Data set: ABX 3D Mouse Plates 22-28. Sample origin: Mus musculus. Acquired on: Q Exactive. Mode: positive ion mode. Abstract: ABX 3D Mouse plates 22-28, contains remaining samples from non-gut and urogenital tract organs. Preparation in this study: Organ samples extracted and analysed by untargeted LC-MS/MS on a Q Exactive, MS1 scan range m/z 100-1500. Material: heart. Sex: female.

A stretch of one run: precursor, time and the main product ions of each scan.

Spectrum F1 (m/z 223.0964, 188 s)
m/z	57.0339	79.0540	81.0335	84.9599	91.0543	97.0284	107.0490	109.0285	111.0435	117.0700	121.0647	135.0804	163.0754	176.9803	177.0913	181.0849	199.9961	223.0944
Relative intensity	27.4	4.2	14.9	7.6	6.9	5.3	100.0	35.1	4.2	5.8	8.8	5.4	6.5	8.0	5.4	5.8	15.1	56.5

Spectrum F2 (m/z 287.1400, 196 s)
m/z	126.1277	141.0731	167.0889	184.1161	184.1301	253.9277	269.1353
Relative intensity	44.9	8.6	14.0	46.7	7.7	7.0	100.0

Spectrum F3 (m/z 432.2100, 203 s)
m/z	70.0655	120.0805	136.0616	420.0022	432.2068
Relative intensity	5.0	5.4	19.0	5.1	100.0

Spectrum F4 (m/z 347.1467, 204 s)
m/z	80.0361	136.0616	214.2186	323.9908	347.1456
Relative intensity	2.1	10.4	2.3	2.4	100.0

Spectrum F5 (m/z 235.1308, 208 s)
m/z	81.0698	147.0802	175.1107	181.7812	189.0907	217.1226	235.1307
Relative intensity	6.9	8.3	7.5	5.9	10.6	8.9	100.0

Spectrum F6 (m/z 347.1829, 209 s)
m/z	63.8928	136.0618	263.7152	335.9167	347.1832
Relative intensity	3.5	17.6	3.7	3.7	100.0

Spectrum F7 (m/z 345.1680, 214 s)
m/z	88.0270	104.1070	184.0732	232.9274	301.1389	309.2112	318.7615	318.7963	345.1678
Relative intensity	5.0	8.2	7.6	21.7	7.2	6.5	6.5	7.2	100.0

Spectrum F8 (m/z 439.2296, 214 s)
m/z	52.0566	57.9108	70.0655	72.9019	104.1069	184.0737	272.0663	292.0117
Relative intensity	34.1	38.5	51.0	47.4	60.2	100.0	42.5	46.9

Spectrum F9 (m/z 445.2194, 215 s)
m/z	86.0966	92.1039	117.9555	126.1371	129.1025	194.0441	221.1280	313.9694	445.2194
Relative intensity	4.6	3.5	3.9	3.4	5.0	3.7	6.5	4.1	100.0

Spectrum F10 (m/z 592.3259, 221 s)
m/z	54.9611	62.0604	70.0654	72.0810	86.0965	91.0541	104.1070	129.0697	140.0682	146.9816	180.9840	184.0734	339.7165	353.2325	409.2570	533.2477	592.3190
Relative intensity	5.5	6.2	15.5	8.7	68.0	8.5	87.5	9.5	33.8	12.7	6.3	100.0	7.2	9.3	51.6	10.5	9.9

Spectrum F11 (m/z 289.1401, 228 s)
m/z	90.9767	91.9090	122.0696	220.9346	232.9874	272.1270	289.1404
Relative intensity	77.6	7.0	7.3	12.8	8.1	14.4	100.0

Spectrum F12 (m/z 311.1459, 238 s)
m/z	75.9796	156.0116	156.0763	164.0022	172.0303	311.1459
Relative intensity	4.9	11.5	12.8	5.2	4.9	100.0

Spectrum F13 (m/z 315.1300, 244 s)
m/z	109.0648	213.1019	226.0740	227.1173	229.0968	240.0897	241.0970	241.1219	242.1006	255.1128	283.1074
Relative intensity	4.2	5.8	15.0	5.6	23.7	6.1	100.0	4.8	4.6	34.6	80.9

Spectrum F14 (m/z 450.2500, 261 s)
m/z	64.9895	144.9918	346.0678	364.7715
Relative intensity	75.9	100.0	91.0	91.9

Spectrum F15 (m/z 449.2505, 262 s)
m/z	84.1046	84.8816	137.8917	149.0823	149.0949	372.1171	386.6542	404.7253	417.1891	429.8958	431.2429
Relative intensity	48.8	44.0	51.0	51.5	57.9	52.5	60.0	62.1	100.0	66.4	86.1

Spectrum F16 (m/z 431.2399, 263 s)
m/z	57.0766	409.0210
Relative intensity	75.2	100.0

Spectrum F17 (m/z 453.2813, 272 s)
m/z	50.0096	60.9447	184.0733	188.8258	393.2816	453.2830
Relative intensity	1.5	1.8	2.8	1.8	2.0	100.0

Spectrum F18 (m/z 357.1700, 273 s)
m/z	66.0471	79.0543	81.0698	90.9765	93.0700	95.0492	95.0853	117.0698	119.0849	129.0695	131.0854	143.0857	147.0802	161.0965	194.0661	271.2204	339.1952	357.1673
Relative intensity	5.7	8.5	7.3	10.2	5.7	6.5	5.7	5.8	6.5	6.9	7.0	8.0	7.3	6.7	5.6	5.9	11.0	100.0

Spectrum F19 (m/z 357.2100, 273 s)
m/z	57.0340	79.0545	90.9767	91.0547	93.0695	95.0858	102.9953	111.0437	117.0690	121.1012	129.0693	147.1167	171.0815	181.0006	183.1166	321.1838	339.1968	357.2059
Relative intensity	13.7	20.0	38.2	17.0	15.8	18.8	18.0	22.6	17.5	18.0	17.3	15.2	20.5	15.8	20.7	19.0	26.5	100.0

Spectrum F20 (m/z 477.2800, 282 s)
m/z	50.9646	184.0738	306.1092	477.2800
Relative intensity	3.3	7.4	4.9	100.0

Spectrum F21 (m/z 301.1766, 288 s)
m/z	51.0707	67.0545	81.0699	91.0543	117.0691	131.0857	143.0847	185.0948	185.1318	283.2056	301.1771
Relative intensity	3.8	4.6	6.9	6.8	7.3	6.8	6.2	7.2	7.9	12.1	100.0

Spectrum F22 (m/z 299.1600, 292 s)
m/z	62.0340	70.0667	77.8835	81.0698	95.0855	110.9747	164.9642	171.1163	180.1762	183.1165	197.0969	197.1323	207.1159	279.2366	280.0470	299.1614
Relative intensity	5.8	5.5	5.7	9.8	9.9	6.6	6.5	9.2	6.8	10.2	8.1	9.0	9.8	6.8	6.9	100.0

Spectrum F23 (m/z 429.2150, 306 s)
m/z	56.9651	86.0963	211.0642	215.0950	229.0746	243.0901	251.0948	257.1060	261.1006	265.1106	269.1058	283.1211	284.1224	333.1732	351.1844	365.1994	383.2101	429.2202
Relative intensity	5.0	4.6	8.1	6.0	12.8	100.0	13.4	8.5	39.3	42.0	21.5	62.3	4.9	5.6	10.0	34.8	9.5	78.7

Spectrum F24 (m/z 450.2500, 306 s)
m/z	50.9080	78.0163	81.0705	89.0314	104.9996	124.9518	209.1146	247.0606	281.1021	293.0675	309.1307	321.1568	333.0973	450.2529
Relative intensity	3.0	3.8	3.7	4.4	3.9	5.7	7.7	5.7	4.8	5.1	7.9	4.5	7.2	100.0

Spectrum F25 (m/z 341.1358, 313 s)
m/z	74.0212	93.0698	97.0650	105.0693	334.7215	341.1362
Relative intensity	2.0	3.1	3.0	2.2	2.3	100.0

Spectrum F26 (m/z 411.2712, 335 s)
m/z	59.9035	98.0794	177.8833	184.0730	215.7858	225.7566	244.7965	411.2709
Relative intensity	1.1	1.4	1.5	2.1	1.3	1.2	1.4	100.0

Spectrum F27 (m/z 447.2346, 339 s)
m/z	86.0963	88.0853	91.9147	184.0733	200.1768	241.0674	384.9259
Relative intensity	22.9	20.5	26.5	83.3	18.2	100.0	20.1

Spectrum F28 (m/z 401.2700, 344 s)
m/z	57.0339	67.0544	69.0702	81.0699	91.0540	93.0696	104.9651	109.0643	119.0856	129.0695	133.1004	157.1014	183.1166	184.0730	221.9325	340.1428	401.2726
Relative intensity	41.5	56.1	67.5	54.8	38.9	35.6	41.2	44.9	45.7	37.5	37.2	54.2	43.2	62.9	35.1	41.1	100.0

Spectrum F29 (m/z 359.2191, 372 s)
m/z	67.0544	79.0544	93.0699	95.0855	105.0700	107.0856	109.0647	112.0274	129.0703	131.0856	135.1173	139.1110	145.1017	184.0738	251.1264	322.1859	327.2314	359.2191
Relative intensity	5.2	3.0	3.5	5.8	4.9	4.4	2.8	3.0	3.2	3.1	2.7	3.1	4.7	4.6	10.0	2.8	3.3	100.0

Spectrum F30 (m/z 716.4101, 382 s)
m/z	86.0965	104.1069	124.9999	146.9817	184.0732	185.0767	533.3456
Relative intensity	31.3	4.7	4.5	4.4	100.0	3.0	11.9

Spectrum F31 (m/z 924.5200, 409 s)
m/z	86.0965	104.1069	125.0000	146.9822	184.0732	185.0773
Relative intensity	78.1	4.6	11.0	4.9	100.0	3.5

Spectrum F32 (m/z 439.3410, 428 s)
m/z	57.0703	67.0546	71.0494	71.0857	81.0700	83.0855	85.1011	86.0965	95.0856	97.1011	99.0439	109.1012	111.1167	123.1166	184.0733	267.2681	395.3168	439.3441
Relative intensity	36.0	10.3	100.0	32.5	17.6	14.5	23.9	4.0	24.8	15.0	63.2	6.0	4.3	5.0	28.3	3.7	13.1	50.3

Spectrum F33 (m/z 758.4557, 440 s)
m/z	60.0813	86.0965	104.1073	135.0801	146.9817	184.0731	253.1040	341.3028	575.3923	576.3915	699.3854	724.4371	727.8038
Relative intensity	3.1	100.0	3.6	3.3	11.8	92.6	3.5	3.7	41.1	4.1	6.8	3.2	3.7

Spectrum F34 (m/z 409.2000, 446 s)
m/z	184.0731	331.1340	333.1504	334.1706	335.1664	336.1693	409.2016
Relative intensity	4.7	6.1	19.4	8.4	100.0	10.6	4.3

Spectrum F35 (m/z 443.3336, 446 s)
m/z	86.0964	124.9993	144.8964	184.0732	323.1873	330.1569	373.7403	443.3332
Relative intensity	5.5	3.5	2.5	15.3	5.6	2.5	2.7	100.0

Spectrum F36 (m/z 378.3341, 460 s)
m/z	67.0392	68.8959	72.9984	82.1177	127.8581	172.0694	378.3343
Relative intensity	1.8	1.6	1.6	1.8	1.8	1.9	100.0

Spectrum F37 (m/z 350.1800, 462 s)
m/z	165.1277	305.1188	307.1343	308.1546	309.1507	310.1545	325.1448	326.1661	327.1613	328.1642
Relative intensity	5.6	13.6	46.9	4.7	90.8	4.1	8.0	7.9	100.0	3.9

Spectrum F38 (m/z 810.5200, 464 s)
m/z	86.0964	124.9997	146.9817	184.0731	185.0764
Relative intensity	23.8	5.4	17.6	100.0	5.7

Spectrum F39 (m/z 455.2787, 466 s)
m/z	86.0966	116.0006	124.9998	130.8799	184.0732	197.0811	313.2049	334.8404	397.4593	433.9209
Relative intensity	17.1	7.5	6.6	6.1	36.6	100.0	36.1	7.8	8.0	7.9

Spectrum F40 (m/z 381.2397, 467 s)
m/z	69.9103	88.0301	184.0736	381.2397
Relative intensity	2.5	2.3	3.3	100.0

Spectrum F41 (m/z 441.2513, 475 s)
m/z	184.0733	321.2096	322.2122	339.2205	340.2234	357.2326	362.2369	395.2466
Relative intensity	7.3	63.4	7.6	100.0	8.3	6.7	3.3	16.1

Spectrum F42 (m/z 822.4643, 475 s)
m/z	62.9821	86.0965	88.9973	146.9813	162.9071	184.0732	327.2266	430.1754	444.1534	638.4420	822.4656
Relative intensity	7.1	24.0	21.2	5.2	8.6	93.2	100.0	15.0	7.8	5.3	12.6

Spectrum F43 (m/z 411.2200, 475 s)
m/z	57.0703	72.9375	76.0731	85.9962	95.0855	146.9738	184.0728	197.0073	197.0255	333.1510	335.1657	336.1841	337.1822	338.1853	355.1931	356.1948	378.2089	411.2206
Relative intensity	3.7	6.9	3.9	3.5	4.8	7.7	16.0	3.9	4.3	9.8	56.0	6.1	90.9	6.6	100.0	5.8	4.1	15.0

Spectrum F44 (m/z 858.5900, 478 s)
m/z	86.0965	184.0731	185.0765
Relative intensity	14.4	100.0	10.5

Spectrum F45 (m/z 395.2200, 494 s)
m/z	116.9719	116.9843	130.9997	145.0157	158.9950	170.9948	173.0106	174.9900	177.0055	181.0521	185.0106	187.0260	189.0054	191.0206	203.0211	313.1663	331.1772	349.1882
Relative intensity	28.8	20.0	21.4	22.6	34.1	18.2	54.6	62.9	33.5	17.7	21.3	23.4	72.2	14.6	24.2	41.7	100.0	60.2

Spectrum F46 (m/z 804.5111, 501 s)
m/z	86.0966	124.9995	146.9818	184.0733	621.4498
Relative intensity	40.6	4.9	27.2	100.0	15.1

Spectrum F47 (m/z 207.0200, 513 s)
m/z	115.9640	133.9745	165.1139	165.9911	184.0010
Relative intensity	100.0	25.9	10.3	7.0	10.1

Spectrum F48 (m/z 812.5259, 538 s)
m/z	86.0966	120.9662	164.0085	184.0732	207.9978
Relative intensity	10.9	16.5	4.4	100.0	11.2

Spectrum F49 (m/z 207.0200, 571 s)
m/z	115.9640	133.9744	156.9909	165.1135	165.9908	184.0015
Relative intensity	100.0	24.4	3.1	15.5	11.9	12.7

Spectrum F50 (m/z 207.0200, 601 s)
m/z	115.9639	133.9745	165.1136	165.9906	184.0012
Relative intensity	100.0	30.1	5.7	9.7	10.7

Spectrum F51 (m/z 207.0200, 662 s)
m/z	115.9640	133.9744	165.1131	184.0015
Relative intensity	100.0	23.6	4.5	11.2

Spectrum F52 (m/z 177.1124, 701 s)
m/z	87.9056	89.0598	136.0869	177.1141
Relative intensity	5.7	83.6	29.8	100.0

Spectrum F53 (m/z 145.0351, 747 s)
m/z	62.9294	84.9597	97.0074	103.9554	104.0086	118.9672	121.9660	122.0191	126.9554
Relative intensity	14.5	13.0	7.1	10.3	4.3	8.4	82.3	100.0	4.6
